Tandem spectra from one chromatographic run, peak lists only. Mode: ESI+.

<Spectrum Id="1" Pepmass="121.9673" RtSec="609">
<moz>103.9572 121.9653</moz>
<y>14 100</y>
</Spectrum>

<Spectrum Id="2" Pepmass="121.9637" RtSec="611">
<moz>79.0536 121.9661</moz>
<y>4 100</y>
</Spectrum>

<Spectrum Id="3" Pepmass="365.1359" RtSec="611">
<moz>82.9433 90.9758 91.9748 105.0054 147.0524 158.9634 160.9675 161.0208 199.9907 226.9507 227.9573 229.0042 231.0959 246.9954 270.8850 294.9485 298.9208 298.9683 300.0228 304.9925 320.8576 322.9856 335.3290 345.2124 347.2365 348.2827 362.9193 365.1403</moz>
<y>5 100 7 8 9 62 16 14 6 56 11 5 5 5 6 8 6 5 5 6 8 12 5 6 9 9 6 69</y>
</Spectrum>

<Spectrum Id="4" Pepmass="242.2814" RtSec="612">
<moz>80.9476 85.1001 90.9751 104.0020 107.9677 158.0984 175.0617 175.9582 179.9812 213.9736 225.2027 242.2843</moz>
<y>2 10 2 2 6 1 2 1 2 2 2 100</y>
</Spectrum>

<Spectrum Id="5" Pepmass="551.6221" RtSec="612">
<moz>110.0714 123.0147 157.1247 205.1960 216.9234 226.9490 235.9580 237.9698 265.0841 276.9052 279.0074 280.9927 286.9879 295.8850 296.3310 298.3462 299.3475 302.1100 303.1397 306.0065 346.2365 346.9897 352.8906 389.2530 481.1647 522.2949 548.8969 549.3472</moz>
<y>11 14 15 8 11 18 10 9 8 9 10 8 9 11 8 100 23 9 9 8 8 9 9 10 13 9 9 13</y>
</Spectrum>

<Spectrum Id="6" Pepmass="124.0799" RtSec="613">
<moz>83.0601 84.0566 100.9445 106.0691</moz>
<y>100 37 18 23</y>
</Spectrum>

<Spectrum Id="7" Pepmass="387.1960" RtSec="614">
<moz>163.8932 168.0384 184.9797 195.8360 196.0471 219.9266 243.1439 252.8309 252.9646 255.1228 267.2632 279.1233 283.0107 309.0807 318.9959 319.1455 329.1420 342.9847 343.2039 343.9087 345.0280 345.2405 380.7274 385.1758 385.2667 385.2862 387.1962</moz>
<y>4 4 17 5 5 5 5 6 9 4 5 7 6 5 14 7 7 8 6 7 5 7 5 6 16 18 100</y>
</Spectrum>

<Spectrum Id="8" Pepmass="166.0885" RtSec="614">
<moz>83.0548 107.0616 124.0870 125.0736 125.1053 148.0865 149.0707</moz>
<y>3 4 100 16 5 10 3</y>
</Spectrum>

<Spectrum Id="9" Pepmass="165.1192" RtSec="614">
<moz>79.0537 81.0398 84.0429 107.0596 123.0894 124.0857 125.0812 134.9666 137.1006 146.8082 148.0910</moz>
<y>4 4 3 3 4 100 11 5 3 4 6</y>
</Spectrum>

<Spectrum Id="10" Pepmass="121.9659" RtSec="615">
<moz>121.0710 121.9652 122.0705 122.0958</moz>
<y>5 100 14 45</y>
</Spectrum>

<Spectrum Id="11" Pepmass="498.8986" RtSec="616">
<moz>90.9752 108.9859 150.8744 158.9645 162.0121 163.9086 207.0448 224.1407 226.9515 293.0554 294.9375 310.9959 318.8564 357.1952 362.9254 365.2679 373.2194 382.9139 397.0432 407.1472 423.2314 428.9728 433.0186 483.3489 486.1510 495.8318 496.8055 497.2688</moz>
<y>34 7 7 56 6 5 10 6 100 6 5 5 7 5 12 6 5 6 6 5 5 5 8 5 7 10 5 11</y>
</Spectrum>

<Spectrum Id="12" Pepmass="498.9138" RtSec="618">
<moz>90.9778 136.0779 148.0785 152.9689 158.9640 190.0201 199.9911 203.1200 216.9101 226.9043 226.9562 271.1155 274.9111 292.9762 294.9324 299.0043 302.9524 332.1093 362.9284 385.8621 407.2212 430.9915 451.9560 453.9274 475.0382 496.2018 496.2552 496.3474</moz>
<y>25 6 9 7 31 6 7 7 6 8 100 6 6 6 8 6 6 6 11 6 10 5 7 6 10 6 8 8</y>
</Spectrum>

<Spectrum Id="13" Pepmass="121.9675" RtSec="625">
<moz>121.0763 121.9673 122.0672 122.0955</moz>
<y>6 100 13 37</y>
</Spectrum>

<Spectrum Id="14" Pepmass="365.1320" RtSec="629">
<moz>90.9758 129.9878 158.9245 158.9613 163.0716 184.8862 205.1208 226.7960 226.9115 226.9519 227.9631 227.9978 228.0412 228.9560 236.1584 240.1261 252.8756 288.0915 294.9257 296.1363 299.1211 307.1441 319.1945 363.1860 363.2146 365.1339</moz>
<y>100 4 4 29 3 5 5 4 8 69 10 4 7 4 5 5 3 6 4 7 3 4 4 7 6 46</y>
</Spectrum>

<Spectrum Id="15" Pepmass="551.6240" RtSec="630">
<moz>140.0660 148.9730 215.0617 216.9276 217.0837 226.9512 270.3161 271.9494 276.9495 277.1072 291.9530 296.2594 296.3279 298.0674 298.3458 299.3696 319.0258 345.2303 374.1662 380.9652 395.8769 418.9759 436.9520 462.9351 476.5813 492.8012 532.0515 548.5986</moz>
<y>10 7 8 7 7 16 7 11 7 7 8 8 8 9 100 12 8 7 6 6 7 9 8 7 7 9 7 8</y>
</Spectrum>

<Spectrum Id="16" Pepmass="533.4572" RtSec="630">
<moz>90.9762 158.9629 163.0029 197.0966 223.9650 224.0699 226.8890 226.9516 227.9547 232.9832 251.9940 271.1081 282.2333 282.2789 294.1202 309.0460 310.0515 326.9424 367.1708 398.0056 399.9305 486.9320 489.7170 530.5291 531.3591 531.4535 531.4967 533.4593</moz>
<y>16 13 6 7 6 5 6 97 10 4 5 4 5 24 5 5 6 5 5 5 9 4 4 5 5 6 10 100</y>
</Spectrum>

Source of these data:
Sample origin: Homo sapiens
Instrument: impact
Material: feces
Clinical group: healthy
Time: day 2
Extract: ethanol-water (9:1)
Method: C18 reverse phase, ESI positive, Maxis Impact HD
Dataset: Malawi Legume Study
Tags: Stool, metabolomics
Accession: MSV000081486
